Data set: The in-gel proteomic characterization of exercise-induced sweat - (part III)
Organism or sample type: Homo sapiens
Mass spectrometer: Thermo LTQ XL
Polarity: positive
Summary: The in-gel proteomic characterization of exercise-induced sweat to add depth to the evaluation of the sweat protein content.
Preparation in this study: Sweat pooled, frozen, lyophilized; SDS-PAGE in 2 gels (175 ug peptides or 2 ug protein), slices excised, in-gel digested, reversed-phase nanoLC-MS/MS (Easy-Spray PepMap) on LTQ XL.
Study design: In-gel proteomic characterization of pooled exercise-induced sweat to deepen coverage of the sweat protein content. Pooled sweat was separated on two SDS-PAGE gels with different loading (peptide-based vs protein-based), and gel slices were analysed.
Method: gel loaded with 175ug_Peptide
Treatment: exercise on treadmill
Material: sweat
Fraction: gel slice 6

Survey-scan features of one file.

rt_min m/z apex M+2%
29.92 1028.436 3.0e4 -
29.92 1025.930 2.7e4 -
29.92 1018.430 2.5e4 -
29.92 1013.446 2.4e4 -
29.92 1036.420 2.3e4 -
29.92 1029.927 1.8e4 -
29.92 876.400 1.8e4 -
29.92 1043.904 1.8e4 -
29.92 481.204 1.7e4 -
29.92 1038.412 1.5e4 -
29.92 1671.767 1.4e4 -
29.92 1054.894 1.2e4 -
29.92 1047.411 1.2e4 -
29.92 1296.555 8.2e3 -
29.92 369.188 7.6e3 -
29.92 1063.379 6.1e3 -
29.92 372.177 5.3e3 -
29.92 647.267 4.2e3 -
29.92 459.209 3.4e3 -
29.92 565.260 2.9e3 -
30.08 1152.509 2.7e4 -
30.08 1087.986 2.4e4 -
30.08 376.224 2.4e4 -
30.08 1095.511 2.3e4 -
30.08 1031.443 1.5e4 -
30.08 1045.978 1.1e4 -
30.08 1081.514 1.1e4 -
30.08 1170.520 1.0e4 -
30.08 1124.525 9.5e3 -
30.08 489.307 7.7e3 -
30.08 813.037 4.9e3 -
30.08 352.873 1.9e3 -
30.24 414.235 3.5e4 -
30.24 390.236 1.6e4 -
30.55 989.425 1.4e4 -
30.93 745.389 6.4e3 -
31.10 404.225 1.2e4 -
31.10 517.309 1.0e4 -
31.10 659.373 7.4e3 -
31.10 505.240 7.4e3 -
31.10 704.091 6.3e3 -
31.19 427.303 1.2e4 -
31.19 409.293 3.1e3 -
31.29 1024.567 1.0e4 -
31.29 519.278 4.0e3 -
31.29 419.995 3.3e3 -
31.29 402.964 2.2e3 -
31.45 876.432 1.3e4 -
31.45 390.235 9.5e3 -
31.45 358.161 7.8e3 -
31.45 360.120 7.1e3 -
31.60 357.250 1.1e4 -
31.60 490.230 7.7e3 -
31.75 915.516 9.6e3 -
31.75 584.341 3.4e3 -
32.01 1190.541 1.6e4 -
32.01 1013.464 8.6e3 -
32.01 393.298 6.7e3 -
32.01 427.146 3.7e3 -
32.17 1006.522 3.1e4 -
32.17 1028.504 1.0e4 -
32.17 389.182 4.3e3 -
32.17 498.183 4.0e3 -
32.17 409.036 3.8e3 -
32.17 361.026 3.1e3 -
32.47 370.883 2.8e3 -
32.62 1219.544 2.3e4 -
32.62 376.224 1.7e4 -
32.62 377.131 5.8e3 -
32.78 748.294 8.6e3 -
32.78 588.263 3.8e3 -
32.93 657.236 9.7e3 -
33.09 1050.511 4.8e4 -
33.09 367.162 3.5e4 -
33.09 385.172 2.9e4 -
33.09 677.354 2.4e4 -
33.09 545.015 1.4e4 -
33.24 1030.483 4.9e4 -
33.24 368.168 3.7e4 -
33.24 568.309 3.7e4 -
33.24 1307.708 3.7e4 -
33.24 425.113 3.7e4 -
33.24 1062.926 3.6e4 -
33.24 375.114 3.4e4 -
33.24 772.327 3.3e4 -
33.24 1013.481 3.2e4 -
33.24 733.389 2.5e4 -
33.24 454.241 2.4e4 -
33.34 1405.740 4.9e4 -
33.34 1058.454 4.8e4 -
33.34 414.173 4.7e4 -
33.34 464.251 4.5e4 -
33.34 527.264 4.1e4 -
33.34 1032.002 3.5e4 -
33.34 1105.649 3.3e4 -
33.34 696.416 3.2e4 -
33.34 1065.936 3.0e4 -
33.34 468.173 2.6e4 -
33.34 807.333 2.3e4 -
33.34 1033.970 2.0e4 -
33.34 356.109 1.4e4 -
33.34 397.136 1.3e4 -
33.93 1042.519 2.5e4 -
33.93 418.996 6.9e3 -
34.08 725.396 3.4e4 -
34.08 411.996 7.0e3 -
34.22 532.284 4.4e4 -
34.22 645.369 3.9e4 -
34.22 515.257 2.2e4 -
34.66 1373.711 3.7e4 -
34.66 802.467 3.3e4 -
34.66 567.314 3.2e4 -
34.66 453.271 2.6e4 -
34.66 666.382 2.5e4 -
34.66 689.383 2.3e4 -
34.66 362.113 2.0e4 -
34.66 456.246 9.3e3 -
34.81 387.166 4.4e4 -
34.81 454.241 4.4e4 -
34.81 369.177 3.2e4 -
34.81 355.125 2.3e4 -
34.81 666.349 2.3e4 -
34.96 418.249 2.7e4 -
34.96 496.264 2.4e4 -
35.11 1030.634 2.8e4 -
35.11 820.475 2.7e4 -
35.11 1236.613 1.7e4 -
35.25 748.294 9.7e3 -
36.00 1252.583 3.2e4 -
36.15 382.209 3.3e4 -
36.15 584.802 2.9e4 -
36.15 1181.546 2.3e4 -
36.15 1282.688 1.7e4 -
36.15 526.764 1.6e4 -
36.15 1439.686 1.1e4 -
36.30 1004.494 4.0e4 -
36.30 984.498 3.9e4 -
36.30 1072.532 3.4e4 -
36.30 545.015 3.1e4 -
36.30 645.387 2.3e4 -
36.30 787.386 1.8e4 -
36.30 930.953 1.3e4 -
36.30 523.033 1.0e4 -
36.45 528.192 4.1e4 -
36.45 719.330 3.4e4 -
36.45 1616.710 3.1e4 -
36.45 1409.075 3.0e4 -
36.45 1591.139 2.8e4 -
36.45 1061.428 2.2e4 -
36.45 1482.102 1.9e4 -
36.45 1110.450 1.8e4 -
36.45 685.230 7.1e3 -
36.60 1291.630 2.8e4 -
36.60 1761.766 2.6e4 -
36.75 1420.672 4.4e4 -
37.39 646.831 4.8e4 -
37.39 400.219 4.8e4 -
37.39 855.526 4.7e4 -
37.50 1550.794 4.7e4 -
37.50 652.315 4.6e4 -
37.50 371.229 4.4e4 -
37.50 1281.682 4.3e4 -
37.50 357.214 3.4e4 -
37.50 535.268 3.3e4 -
37.50 470.261 3.0e4 -
37.77 1576.114 3.9e4 -
37.77 1576.616 3.0e4 -
37.92 472.240 1.9e4 -
38.06 817.907 3.0e4 -
38.51 1266.824 1.4e4 -
38.80 355.070 2.3e4 -
39.10 1664.165 4.1e4 -
39.26 1217.149 4.5e4 -
39.52 350.148 3.4e4 -
39.62 661.814 3.7e4 -
39.74 684.273 3.1e4 -
39.88 526.262 4.5e4 -
39.88 874.480 4.4e4 -
39.88 640.835 3.5e4 -
39.88 1352.718 3.4e4 -
39.88 442.266 2.4e4 -
40.02 490.744 2.3e4 -
40.02 513.303 2.0e4 -
40.17 1071.536 2.5e4 -
40.31 1268.153 4.1e4 -
40.31 466.205 1.8e4 -
40.46 571.277 4.9e4 -
40.46 1268.486 3.7e4 -
40.46 1269.822 1.9e4 -
40.61 437.287 4.5e4 -
40.77 854.521 1.4e4 -
41.21 456.282 4.3e4 -
41.21 1563.624 2.9e4 -
41.29 569.308 4.7e4 -
41.29 470.297 4.5e4 -
41.29 961.403 4.4e4 -
41.29 1116.112 4.1e4 -
41.29 367.198 3.8e4 -
41.38 1261.494 4.5e4 -
41.48 1269.717 4.4e4 -
41.62 898.445 3.4e4 -
42.22 512.197 4.1e4 -
42.36 1303.106 4.2e4 -
42.50 1293.441 4.6e4 -
42.79 937.954 3.6e4 -
42.93 385.245 2.8e4 -
42.93 1534.800 1.8e4 -
43.09 355.234 3.3e4 -
43.09 586.335 2.5e4 -
43.09 1209.603 2.0e4 -
43.09 684.362 1.6e4 -
43.24 824.445 2.5e4 -
43.40 413.240 1.1e4 -
43.55 771.383 2.2e4 -
43.55 1124.585 1.7e4 -
43.55 981.484 1.2e4 -
43.69 355.070 1.8e4 -
43.69 919.965 1.6e4 -
43.69 654.314 1.2e4 -
43.69 490.743 8.8e3 -
43.69 429.089 6.6e3 -
43.84 874.480 1.1e4 -
44.00 825.448 1.0e4 -
44.15 1234.613 2.3e4 -
44.15 1075.233 2.1e4 -
44.15 940.833 8.5e3 -
44.15 400.219 7.2e3 -
44.15 598.350 7.1e3 -
44.30 1380.687 7.6e3 -
44.46 688.363 3.9e4 -
44.46 559.320 3.1e4 -
44.46 835.432 2.8e4 -
44.46 375.199 1.7e4 -
44.46 488.283 1.6e4 -
44.46 909.793 1.1e4 -
44.76 1126.831 3.1e4 -
44.76 1127.081 2.1e4 -
44.76 961.504 1.7e4 -
44.76 893.460 1.4e4 -
44.76 1170.602 9.8e3 -
44.76 960.022 9.7e3 -
44.91 412.256 6.4e3 -
45.06 1073.585 2.8e4 -
45.06 383.266 2.6e4 -
45.06 871.432 2.4e4 -
45.06 832.943 8.4e3 -
45.06 642.347 6.7e3 -
45.06 399.691 6.5e3 -
45.21 1147.346 4.4e4 -
45.21 771.472 3.3e4 -
45.21 357.177 2.6e4 -
45.21 844.493 2.3e4 -
45.21 601.367 2.0e4 -
45.21 700.435 1.9e4 -
45.21 387.272 1.9e4 -
45.21 1007.546 1.1e4 -
45.21 526.309 7.3e3 -
45.36 837.067 4.1e4 -
45.36 1464.764 1.0e4 -
45.66 853.551 4.7e4 -
45.66 1135.587 4.2e4 -
45.66 930.487 3.6e4 -
45.66 1092.577 3.5e4 -
45.66 860.427 3.2e4 -
45.66 858.435 3.1e4 -
45.66 1117.380 3.1e4 -
45.66 1194.611 3.0e4 -
45.66 1265.737 2.8e4 -
45.66 1181.607 2.2e4 -
45.81 762.342 4.4e4 -
45.81 1166.862 4.4e4 -
45.81 966.778 4.4e4 -
45.81 1173.135 4.3e4 -
45.81 412.146 4.2e4 -
45.81 1437.246 4.1e4 -
45.81 740.467 4.1e4 -
45.81 1259.166 4.0e4 -
45.81 1560.905 4.0e4 -
45.81 506.236 4.0e4 -
45.81 895.513 3.8e4 -
45.81 1296.305 3.7e4 -
45.81 1182.610 3.7e4 -
45.81 1070.567 3.5e4 -
45.81 1000.620 3.4e4 -
45.81 1166.615 3.3e4 -
45.81 1138.567 3.3e4 -
45.81 877.526 3.2e4 -
45.81 774.869 3.2e4 -
45.81 861.412 3.0e4 -
45.81 963.527 3.0e4 -
45.81 405.177 3.0e4 -
45.81 990.610 2.7e4 -
45.81 801.491 2.5e4 -
45.81 1103.578 2.3e4 -
45.81 1275.178 2.0e4 -
45.81 1114.335 1.9e4 -
45.96 1127.581 2.6e4 -
45.96 1197.619 1.7e4 -
46.26 1107.978 3.1e4 -
46.26 1118.181 3.0e4 -
46.26 1396.223 1.8e4 -
46.26 1104.080 1.8e4 -
46.56 1252.009 2.0e4 -
46.71 994.531 1.4e4 -
46.87 1224.893 3.2e4 -
46.87 1225.393 1.8e4 -
46.87 1337.725 1.8e4 -
46.87 1158.111 1.8e4 -
46.87 945.162 1.8e4 -
46.87 1224.646 1.4e4 -
47.03 1124.584 2.1e4 -
47.19 1122.780 3.9e4 -
47.19 1122.380 3.8e4 -
47.19 1119.782 3.2e4 -
47.19 383.266 2.5e4 -
47.19 440.224 2.4e4 -
47.19 1175.366 1.8e4 -
47.19 1121.778 1.7e4 -
47.19 584.801 1.3e4 -
47.34 1115.378 4.4e4 -
47.34 1141.605 4.3e4 -
47.34 1122.179 4.0e4 -
47.34 1124.983 2.4e4 -
47.34 1352.717 1.9e4 -
47.34 1281.925 1.8e4 -
47.34 1137.909 1.5e4 -
47.34 357.250 1.4e4 -
47.34 1067.571 1.4e4 -
47.34 768.404 1.2e4 -
47.49 1593.698 4.6e4 -
47.49 944.828 3.1e4 -
47.49 1134.092 2.8e4 -
47.49 1092.325 2.4e4 -
47.49 1108.178 1.5e4 -
47.49 1170.866 1.3e4 -
47.65 1068.822 2.7e4 -
47.65 1121.979 2.7e4 -
47.65 1115.177 2.5e4 -
47.65 1389.721 1.2e4 -
47.80 699.346 3.1e4 -
47.80 1201.620 2.9e4 -
47.80 930.321 2.4e4 -
47.80 1243.898 2.0e4 -
47.80 1117.577 2.0e4 -
47.80 1600.444 1.9e4 -
47.80 1145.582 1.7e4 -
47.80 1117.377 1.6e4 -
47.80 1395.228 1.5e4 -
47.80 1125.578 1.2e4 -
47.80 1603.204 1.2e4 -
47.80 1118.085 1.1e4 -
47.80 1194.612 1.1e4 -
47.96 401.240 4.4e4 -
47.96 1208.383 2.1e4 -
47.96 767.903 1.8e4 -
47.96 1202.648 1.7e4 -
47.96 969.581 1.6e4 -
48.11 1390.225 2.2e4 -
48.11 1396.970 1.5e4 -
48.27 940.165 3.2e4 -
48.27 1108.979 2.2e4 -
48.44 359.029 2.2e4 -
48.44 1202.121 1.7e4 -
48.44 442.230 8.9e3 -
48.59 1396.221 1.1e4 -
48.59 1000.621 9.8e3 -
48.59 1123.181 9.7e3 -
48.75 1590.093 2.1e4 -
48.75 960.523 1.1e4 -
48.90 827.405 1.0e4 -
49.06 1589.429 1.3e4 -
49.06 528.192 8.8e3 -
49.21 1677.078 2.5e4 -
49.21 1590.316 2.3e4 -
49.21 1582.312 1.9e4 -
49.21 1686.744 1.4e4 -
49.36 1586.982 2.3e4 -
49.36 1593.759 2.0e4 -
49.36 1583.758 2.0e4 -
49.36 1590.760 1.8e4 -
49.36 1124.583 1.5e4 -
49.36 1583.203 1.4e4 -
49.36 1243.647 1.4e4 -
49.36 1592.985 1.4e4 -
49.51 1585.095 2.3e4 -
49.51 1584.984 2.2e4 -
49.51 1585.315 2.1e4 -
49.51 1587.094 2.0e4 -
49.51 1583.093 1.8e4 -
49.51 1587.204 1.6e4 -
49.51 1587.427 1.5e4 -
49.51 1586.205 1.3e4 -
49.51 1685.073 1.0e4 -
49.51 1779.725 7.3e3 -
49.66 1586.649 3.1e4 -
49.66 1593.319 1.8e4 -
49.66 1581.756 1.7e4 -
49.66 1526.588 1.4e4 -
49.66 1788.357 1.1e4 -
49.66 1580.645 1.0e4 -
